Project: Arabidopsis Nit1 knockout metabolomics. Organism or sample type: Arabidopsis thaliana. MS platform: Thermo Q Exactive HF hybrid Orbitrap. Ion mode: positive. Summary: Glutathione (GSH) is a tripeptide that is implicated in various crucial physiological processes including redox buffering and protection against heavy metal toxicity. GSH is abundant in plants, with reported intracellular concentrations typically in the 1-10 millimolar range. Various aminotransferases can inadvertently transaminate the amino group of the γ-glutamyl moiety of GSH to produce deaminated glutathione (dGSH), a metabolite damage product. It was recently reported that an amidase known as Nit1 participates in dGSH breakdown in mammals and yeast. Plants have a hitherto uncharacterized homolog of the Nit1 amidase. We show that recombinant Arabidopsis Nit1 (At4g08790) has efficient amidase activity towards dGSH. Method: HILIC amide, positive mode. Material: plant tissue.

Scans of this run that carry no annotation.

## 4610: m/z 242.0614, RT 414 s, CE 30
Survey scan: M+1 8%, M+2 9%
dominant [> 30 %]	242.0606
intermediate [10–30 %]	91.8989	72.8637	60.5341

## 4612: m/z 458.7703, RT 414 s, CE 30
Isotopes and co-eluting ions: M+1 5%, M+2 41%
dominant [> 30 %]	122.9246	206.8861
minor [≤ 10 %]	290.8474

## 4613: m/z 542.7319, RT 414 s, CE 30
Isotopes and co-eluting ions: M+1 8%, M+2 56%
dominant [> 30 %]	122.9246	206.8861	290.8474

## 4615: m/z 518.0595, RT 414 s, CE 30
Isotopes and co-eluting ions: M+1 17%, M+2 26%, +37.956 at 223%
dominant [> 30 %]	438.1022
intermediate [10–30 %]	276.0496
minor [≤ 10 %]	242.0616

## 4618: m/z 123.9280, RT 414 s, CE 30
dominant [> 30 %]	110.2447	64.1170

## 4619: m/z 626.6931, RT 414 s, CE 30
dominant [> 30 %]	122.9246	206.8862	290.8476
minor [≤ 10 %]	374.8083

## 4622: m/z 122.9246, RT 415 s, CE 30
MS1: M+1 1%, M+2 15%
dominant [> 30 %]	112.3312	88.1861	72.4031

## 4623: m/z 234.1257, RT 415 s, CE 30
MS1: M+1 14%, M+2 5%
dominant [> 30 %]	234.1259
intermediate [10–30 %]	170.1006	226.0416

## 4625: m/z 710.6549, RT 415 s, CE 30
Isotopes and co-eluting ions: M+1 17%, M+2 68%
dominant [> 30 %]	206.8861	290.8474	122.9246
minor [≤ 10 %]	374.8081	458.7711

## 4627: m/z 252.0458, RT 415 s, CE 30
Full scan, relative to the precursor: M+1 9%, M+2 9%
dominant [> 30 %]	218.3227	72.0806
intermediate [10–30 %]	105.4114	248.9220	235.1804	203.3652	60.2825	56.3715

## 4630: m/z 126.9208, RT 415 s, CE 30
dominant [> 30 %]	119.1827	85.8341	71.6640	78.1735

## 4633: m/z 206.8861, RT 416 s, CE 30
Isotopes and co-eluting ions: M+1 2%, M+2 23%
dominant [> 30 %]	122.9246

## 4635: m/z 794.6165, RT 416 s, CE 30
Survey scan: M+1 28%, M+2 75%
dominant [> 30 %]	206.8861	122.9246	290.8474
minor [≤ 10 %]	458.7695	374.8090

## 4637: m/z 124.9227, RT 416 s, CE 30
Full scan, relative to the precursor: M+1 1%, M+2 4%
dominant [> 30 %]	56.1949	60.1253	78.2961

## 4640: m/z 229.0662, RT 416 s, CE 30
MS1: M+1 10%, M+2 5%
dominant [> 30 %]	229.0662
minor [≤ 10 %]	67.5865	159.6630	104.5260	50.5052	60.5592	116.0704	161.6111	75.1126	200.2690

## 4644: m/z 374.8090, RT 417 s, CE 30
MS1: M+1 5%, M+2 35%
dominant [> 30 %]	122.9246	206.8862

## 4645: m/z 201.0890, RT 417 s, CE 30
dominant [> 30 %]	176.8858	128.5368	77.2843	165.2600	63.7500	85.5946

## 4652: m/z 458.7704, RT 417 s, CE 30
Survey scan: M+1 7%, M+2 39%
dominant [> 30 %]	122.9246	206.8860
minor [≤ 10 %]	290.8473

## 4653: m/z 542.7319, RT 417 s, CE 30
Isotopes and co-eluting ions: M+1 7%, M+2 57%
dominant [> 30 %]	122.9245	206.8860	290.8474

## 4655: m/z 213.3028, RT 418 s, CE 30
dominant [> 30 %]	126.9204
intermediate [10–30 %]	70.0652	195.1120	72.0637

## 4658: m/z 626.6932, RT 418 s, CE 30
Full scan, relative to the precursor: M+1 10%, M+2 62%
dominant [> 30 %]	122.9246	206.8860	290.8474
minor [≤ 10 %]	374.8091

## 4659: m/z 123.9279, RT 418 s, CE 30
dominant [> 30 %]	103.9994

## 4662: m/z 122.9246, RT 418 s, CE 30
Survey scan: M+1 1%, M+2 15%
dominant [> 30 %]	112.1651	69.9185	104.1207	83.1841

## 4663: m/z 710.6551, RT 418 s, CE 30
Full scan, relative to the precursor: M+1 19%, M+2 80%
dominant [> 30 %]	206.8861	122.9246	290.8474
minor [≤ 10 %]	374.8087	458.7705

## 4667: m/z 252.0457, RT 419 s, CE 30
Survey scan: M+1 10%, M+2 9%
dominant [> 30 %]	218.6402
intermediate [10–30 %]	52.2218	50.8100

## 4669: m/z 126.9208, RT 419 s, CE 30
dominant [> 30 %]	51.0737	117.8933	85.9162

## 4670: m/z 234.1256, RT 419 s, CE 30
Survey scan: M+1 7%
dominant [> 30 %]	234.1257	170.1006
intermediate [10–30 %]	57.9968	69.0695

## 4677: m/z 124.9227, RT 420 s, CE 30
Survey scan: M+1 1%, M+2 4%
dominant [> 30 %]	116.2234

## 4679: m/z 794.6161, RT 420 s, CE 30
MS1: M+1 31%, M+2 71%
dominant [> 30 %]	206.8862	290.8476	122.9246
intermediate [10–30 %]	458.7697
minor [≤ 10 %]	374.8083	542.7327

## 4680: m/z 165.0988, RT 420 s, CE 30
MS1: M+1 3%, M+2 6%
dominant [> 30 %]	165.0987
minor [≤ 10 %]	138.1131	137.1068	139.1195	136.1007	96.9687	135.0940	134.0879

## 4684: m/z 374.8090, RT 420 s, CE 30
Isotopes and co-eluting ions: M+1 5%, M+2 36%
dominant [> 30 %]	122.9246	206.8862

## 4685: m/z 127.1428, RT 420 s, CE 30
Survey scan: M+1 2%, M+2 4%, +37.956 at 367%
dominant [> 30 %]	127.1429
intermediate [10–30 %]	68.1296
minor [≤ 10 %]	66.1156

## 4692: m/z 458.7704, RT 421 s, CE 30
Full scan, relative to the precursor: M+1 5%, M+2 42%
dominant [> 30 %]	122.9246	206.8861
minor [≤ 10 %]	290.8480	212.7990

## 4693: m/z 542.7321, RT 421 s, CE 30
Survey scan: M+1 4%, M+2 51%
dominant [> 30 %]	122.9246	206.8861	290.8474

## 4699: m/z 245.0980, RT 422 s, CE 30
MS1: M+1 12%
dominant [> 30 %]	72.0810	186.0250	128.1465	245.0971	127.1427	118.0863	215.1493	83.9046

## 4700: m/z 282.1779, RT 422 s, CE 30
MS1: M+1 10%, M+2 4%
dominant [> 30 %]	165.0987	156.0422
minor [≤ 10 %]	282.1767

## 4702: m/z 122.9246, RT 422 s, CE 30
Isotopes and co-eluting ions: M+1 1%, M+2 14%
dominant [> 30 %]	122.9246	50.3606

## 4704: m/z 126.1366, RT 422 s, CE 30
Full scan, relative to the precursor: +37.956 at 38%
dominant [> 30 %]	126.1366
intermediate [10–30 %]	67.1234
minor [≤ 10 %]	65.1093	68.1295	66.1155

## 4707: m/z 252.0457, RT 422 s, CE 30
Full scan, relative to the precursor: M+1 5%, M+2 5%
dominant [> 30 %]	215.7401
intermediate [10–30 %]	213.2868	55.8840	60.7110	53.6583	109.1064	63.9674	59.1640

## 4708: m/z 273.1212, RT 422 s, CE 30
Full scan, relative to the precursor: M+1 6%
dominant [> 30 %]	156.0422

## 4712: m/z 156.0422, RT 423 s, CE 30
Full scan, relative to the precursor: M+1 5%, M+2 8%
dominant [> 30 %]	156.0422
intermediate [10–30 %]	130.0632
minor [≤ 10 %]	74.0966	112.0525	96.9686

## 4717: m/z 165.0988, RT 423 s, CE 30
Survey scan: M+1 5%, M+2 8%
dominant [> 30 %]	165.0988
minor [≤ 10 %]	138.1133	137.1068	136.1007	96.9687	139.1194	135.0938

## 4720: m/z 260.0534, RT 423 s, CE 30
dominant [> 30 %]	260.0534
minor [≤ 10 %]	123.8921	183.1723	160.1722

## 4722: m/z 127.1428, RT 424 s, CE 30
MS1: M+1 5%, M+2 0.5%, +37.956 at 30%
dominant [> 30 %]	127.1428
intermediate [10–30 %]	68.1296
minor [≤ 10 %]	66.1156

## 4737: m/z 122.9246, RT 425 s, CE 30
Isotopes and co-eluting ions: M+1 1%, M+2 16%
dominant [> 30 %]	80.0495	79.9627

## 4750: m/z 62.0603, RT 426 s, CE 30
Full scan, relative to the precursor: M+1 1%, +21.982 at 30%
dominant [> 30 %]	62.0603

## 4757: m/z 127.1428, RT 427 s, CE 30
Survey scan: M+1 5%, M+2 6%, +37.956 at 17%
dominant [> 30 %]	127.1429
intermediate [10–30 %]	68.1297
minor [≤ 10 %]	66.1156

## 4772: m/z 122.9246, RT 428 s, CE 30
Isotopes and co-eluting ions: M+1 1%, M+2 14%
dominant [> 30 %]	80.0494
intermediate [10–30 %]	96.0441	105.0367	69.9427

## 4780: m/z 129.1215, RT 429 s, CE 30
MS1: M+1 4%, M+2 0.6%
dominant [> 30 %]	112.0950	129.1215
minor [≤ 10 %]	100.0951	61.0108	68.0498	84.0812

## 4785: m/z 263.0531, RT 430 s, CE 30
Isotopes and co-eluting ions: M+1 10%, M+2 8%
dominant [> 30 %]	263.0528
minor [≤ 10 %]	94.9293	202.1257	163.0222

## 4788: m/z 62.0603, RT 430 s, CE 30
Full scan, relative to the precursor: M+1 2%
dominant [> 30 %]	62.0603

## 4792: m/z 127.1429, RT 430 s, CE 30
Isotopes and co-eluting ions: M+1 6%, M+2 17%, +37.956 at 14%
dominant [> 30 %]	127.1428
intermediate [10–30 %]	68.1296
minor [≤ 10 %]	66.1156

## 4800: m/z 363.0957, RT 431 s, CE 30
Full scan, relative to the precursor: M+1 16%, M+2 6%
dominant [> 30 %]	363.0956
minor [≤ 10 %]	263.1391

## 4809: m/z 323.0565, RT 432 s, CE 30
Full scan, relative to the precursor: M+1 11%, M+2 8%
dominant [> 30 %]	323.0562
intermediate [10–30 %]	147.0474
minor [≤ 10 %]	119.0529	161.0713	259.0574	304.2187	252.1784	236.2062

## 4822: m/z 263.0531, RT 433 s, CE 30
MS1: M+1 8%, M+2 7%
dominant [> 30 %]	263.0529
intermediate [10–30 %]	216.9056
minor [≤ 10 %]	167.0686	167.0836	64.9196

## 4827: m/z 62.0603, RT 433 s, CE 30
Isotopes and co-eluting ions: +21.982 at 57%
dominant [> 30 %]	62.0603
minor [≤ 10 %]	52.3190

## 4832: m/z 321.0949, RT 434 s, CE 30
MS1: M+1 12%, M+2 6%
dominant [> 30 %]	321.0948
minor [≤ 10 %]	216.2511

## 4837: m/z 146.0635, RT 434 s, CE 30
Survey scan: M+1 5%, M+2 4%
dominant [> 30 %]	72.0808	146.0615
intermediate [10–30 %]	100.0758	61.0110	82.0653	55.0546	112.1123	87.0264	101.0420	98.0602

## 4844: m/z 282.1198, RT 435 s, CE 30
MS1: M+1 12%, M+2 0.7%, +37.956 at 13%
dominant [> 30 %]	150.0775
intermediate [10–30 %]	282.1198

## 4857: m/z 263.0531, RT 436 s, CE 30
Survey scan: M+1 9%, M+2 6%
dominant [> 30 %]	263.0533
intermediate [10–30 %]	192.1212
minor [≤ 10 %]	95.0855	191.1185	126.0912	253.1214	249.8452	62.0944
